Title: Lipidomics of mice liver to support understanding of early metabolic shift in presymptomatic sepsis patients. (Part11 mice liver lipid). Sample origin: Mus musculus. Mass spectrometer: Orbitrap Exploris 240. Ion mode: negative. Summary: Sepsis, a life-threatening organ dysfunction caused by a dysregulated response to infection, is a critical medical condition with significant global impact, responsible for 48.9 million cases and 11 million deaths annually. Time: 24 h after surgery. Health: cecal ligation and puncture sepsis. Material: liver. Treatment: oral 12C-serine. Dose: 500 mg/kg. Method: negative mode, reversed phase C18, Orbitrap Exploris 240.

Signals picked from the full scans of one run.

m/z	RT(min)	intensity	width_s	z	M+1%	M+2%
891.550	5.65	7.7e4	9	-	-	-
958.522	5.65	7.6e4	7	-	-	-
543.224	5.65	7.4e4	9	-	-	-
235.926	5.66	2.2e5	4	-	-	-
492.109	5.66	1.3e5	48	-	-	-
503.140	5.66	8.4e4	7	-	-	-
467.190	5.66	6.2e4	9	-	-	-
496.103	5.66	5.0e4	8	-	-	-
864.531	5.67	2.4e5	7	-	-	-
203.087	5.67	2.0e5	18	-	-	-
491.359	5.67	1.7e5	8	-	-	-
1084.463	5.67	7.2e4	5	-	-	-
212.946	5.67	6.7e4	11	-	-	-
1023.493	5.67	5.5e4	10	-	-	-
902.508	5.68	1.5e5	6	-	-	-
504.135	5.68	1.4e5	22	-	-	-
981.501	5.68	1.3e5	5	-	-	-
818.555	5.68	1.2e5	7	1	68	-
967.495	5.68	8.1e4	5	-	-	-
1003.481	5.68	6.8e4	9	-	-	-
876.511	5.68	6.6e4	7	-	-	-
943.494	5.68	6.5e4	4	-	-	-
1165.432	5.68	6.4e4	7	-	-	-
1087.496	5.68	6.0e4	5	-	-	-
227.494	5.68	5.9e4	18	-	-	-
931.486	5.68	5.8e4	8	-	-	-
996.408	5.68	5.7e4	11	-	-	-
985.463	5.68	5.2e4	9	-	-	-
1081.478	5.69	2.2e5	6	1	60	19
502.137	5.69	2.1e5	23	-	-	-
1031.463	5.69	1.5e5	6	1	59	-
421.226	5.69	1.4e5	9	-	-	-
999.504	5.69	1.3e5	7	1	89	41
958.436	5.69	1.2e5	7	1	58	-
512.166	5.69	1.0e5	12	-	-	-
1020.507	5.69	1.0e5	7	1	80	-
968.507	5.69	8.0e4	7	-	-	-
970.494	5.69	6.8e4	7	-	-	-
265.148	5.69	5.8e4	11	-	-	-
898.471	5.69	5.6e4	7	-	-	-
